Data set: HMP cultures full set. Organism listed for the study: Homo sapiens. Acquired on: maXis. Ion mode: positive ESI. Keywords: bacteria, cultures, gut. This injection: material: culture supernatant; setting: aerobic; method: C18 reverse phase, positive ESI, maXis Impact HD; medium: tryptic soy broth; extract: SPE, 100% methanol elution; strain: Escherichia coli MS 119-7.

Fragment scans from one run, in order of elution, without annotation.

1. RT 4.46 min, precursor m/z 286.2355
strong (>30%): 86.089 132.095
medium (5-30%): 80.042 95.077 129.084 130.061 155.140 268.949
weak (<5%): 84.955 85.089 87.083 133.097 156.142 165.122 190.140 234.215 245.127 284.138

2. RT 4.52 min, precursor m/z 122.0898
strong (>30%): 105.062
medium (5-30%): 103.046 106.063 122.090
weak (<5%): 79.046 104.051 110.007

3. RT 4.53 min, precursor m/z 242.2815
strong (>30%): 242.283
medium (5-30%): 85.094 112.105 118.992 143.995 152.970 154.072 162.001 172.012 179.173 181.094 196.065

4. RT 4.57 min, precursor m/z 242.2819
strong (>30%): 242.283
medium (5-30%): 85.095 128.063
weak (<5%): 112.111 113.127 154.068 172.100 180.986 191.016 194.098 197.124 207.157 209.014 209.053 215.117 219.024 220.086 223.002

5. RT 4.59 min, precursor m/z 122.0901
strong (>30%): 105.063
medium (5-30%): 106.063 122.089
weak (<5%): 77.021 80.041 103.048

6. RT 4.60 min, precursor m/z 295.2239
strong (>30%): 295.221
medium (5-30%): 100.077 105.065 120.075 121.094 123.110 138.961 213.183 215.019 219.207 233.227 235.122 237.264 250.948 254.293 256.229 279.230 293.175

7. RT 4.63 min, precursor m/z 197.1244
strong (>30%): 197.123
medium (5-30%): 100.069 120.077 131.081 154.070 159.095 163.143 167.057 170.139 173.080
weak (<5%): 83.076 90.969 115.082 121.094 153.078 154.907 154.984

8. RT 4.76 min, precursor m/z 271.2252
strong (>30%): 85.091 97.094 113.088 207.205 235.203 271.227
medium (5-30%): 76.917 90.049 107.075 111.108 113.108 161.130 197.100 217.197 225.222 239.057 241.111 253.209

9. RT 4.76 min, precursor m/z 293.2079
strong (>30%): 293.205
medium (5-30%): 97.090 109.091 142.997 166.862 190.042 253.096 267.098 270.983
weak (<5%): 230.981

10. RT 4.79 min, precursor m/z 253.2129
strong (>30%): 85.092 113.088
medium (5-30%): 81.060 83.075 95.075 96.079 97.094 98.099 109.089 111.117 123.110 127.107 137.127 141.127 149.126 155.100 187.979 213.157

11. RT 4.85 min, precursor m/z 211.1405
strong (>30%): 211.141
medium (5-30%): 86.087 99.056 113.028 114.083 126.122 139.990 153.060 154.067 155.129 182.992 183.142 195.169
weak (<5%): 97.983 153.886 155.152 166.124

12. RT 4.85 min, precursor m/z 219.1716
strong (>30%): 219.172
medium (5-30%): 128.055 145.092 146.090 153.939 161.094 177.002 185.985 187.069 189.125 194.938 203.141 204.146
weak (<5%): 178.942 194.995

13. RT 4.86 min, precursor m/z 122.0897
strong (>30%): 105.062
medium (5-30%): 106.068 122.091
weak (<5%): 77.028 79.044

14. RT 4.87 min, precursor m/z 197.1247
strong (>30%): 197.125
medium (5-30%): 74.921 98.047 120.070 154.068 163.793 169.130 173.099 177.967 182.996 186.044 188.097 191.107
weak (<5%): 100.068 115.949

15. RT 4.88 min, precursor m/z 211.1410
strong (>30%): 211.141
medium (5-30%): 86.088 138.125 143.994 183.142
weak (<5%): 98.052 99.056 114.089 127.078 149.926 154.068 155.148 156.095 163.110 165.136 168.076 186.926

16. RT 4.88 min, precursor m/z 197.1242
strong (>30%): 197.125
medium (5-30%): 74.923 84.951 98.053 103.049 120.075 124.103 141.138 145.007 152.019 154.068 169.089 173.004 174.962 175.032 193.004
weak (<5%): 152.098

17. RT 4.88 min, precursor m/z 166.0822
strong (>30%): 120.075
medium (5-30%): 84.952 102.962 121.085 124.082 125.065 130.993 131.040 131.904 149.004 151.041 151.996 156.955 166.081
weak (<5%): 110.964 139.080

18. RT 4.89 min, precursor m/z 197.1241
strong (>30%): 197.125
medium (5-30%): 80.957 85.055 115.955 120.075 142.991 166.097 169.133 172.945 180.968
weak (<5%): 86.050 109.017 118.042 124.106 170.130 178.136 180.178 184.947

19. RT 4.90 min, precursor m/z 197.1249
strong (>30%): 197.125
medium (5-30%): 84.074 92.934 112.106 115.945 133.960 141.130 147.119 152.058 166.057 168.107 169.126 176.987 182.103
weak (<5%): 83.073 124.100 154.064 175.071

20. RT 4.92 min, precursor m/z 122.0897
strong (>30%): 105.062
medium (5-30%): 106.065 122.090
weak (<5%): 103.046

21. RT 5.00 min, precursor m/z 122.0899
strong (>30%): 105.062
medium (5-30%): 103.046 106.066 122.090
weak (<5%): 81.068

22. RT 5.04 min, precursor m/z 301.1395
strong (>30%): 301.137
medium (5-30%): 97.095 114.914 139.107 152.909 172.102 185.046 199.171 200.023 200.958 242.921 245.072 274.874 276.900 277.993 282.961 297.070 297.146

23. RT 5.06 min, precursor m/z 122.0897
strong (>30%): 105.062 122.090
medium (5-30%): 106.066
weak (<5%): 79.046 103.045 104.049

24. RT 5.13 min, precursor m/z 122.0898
strong (>30%): 105.062
medium (5-30%): 106.065 122.090
weak (<5%): 79.044 95.044 107.918

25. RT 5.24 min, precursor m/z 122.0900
strong (>30%): 105.063
medium (5-30%): 79.043 106.066 122.089
weak (<5%): 84.009 103.044 105.038

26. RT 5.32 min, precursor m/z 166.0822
strong (>30%): 84.952 120.075
medium (5-30%): 105.060 108.047 123.086 125.982 143.990 149.015 149.075
weak (<5%): 102.959 103.048 112.955 119.886 162.002

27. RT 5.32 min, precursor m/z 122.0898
strong (>30%): 105.062
medium (5-30%): 103.045 106.067 122.090
weak (<5%): 77.028 79.045 95.042 98.000 104.050 106.022

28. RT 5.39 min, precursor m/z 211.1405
strong (>30%): 211.141
medium (5-30%): 86.087 114.083 154.061 183.144
weak (<5%): 98.051 98.963 123.017 123.112 138.126 149.006 151.970 166.118 167.148 177.954 191.027 194.115 195.118

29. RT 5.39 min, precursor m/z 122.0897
strong (>30%): 105.063
medium (5-30%): 79.045 106.068 122.090

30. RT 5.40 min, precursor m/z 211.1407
strong (>30%): 211.141
medium (5-30%): 74.923 81.059 86.088 98.054 130.043 135.099 140.038 147.938 154.059 155.073 176.032 183.145 185.160 195.093
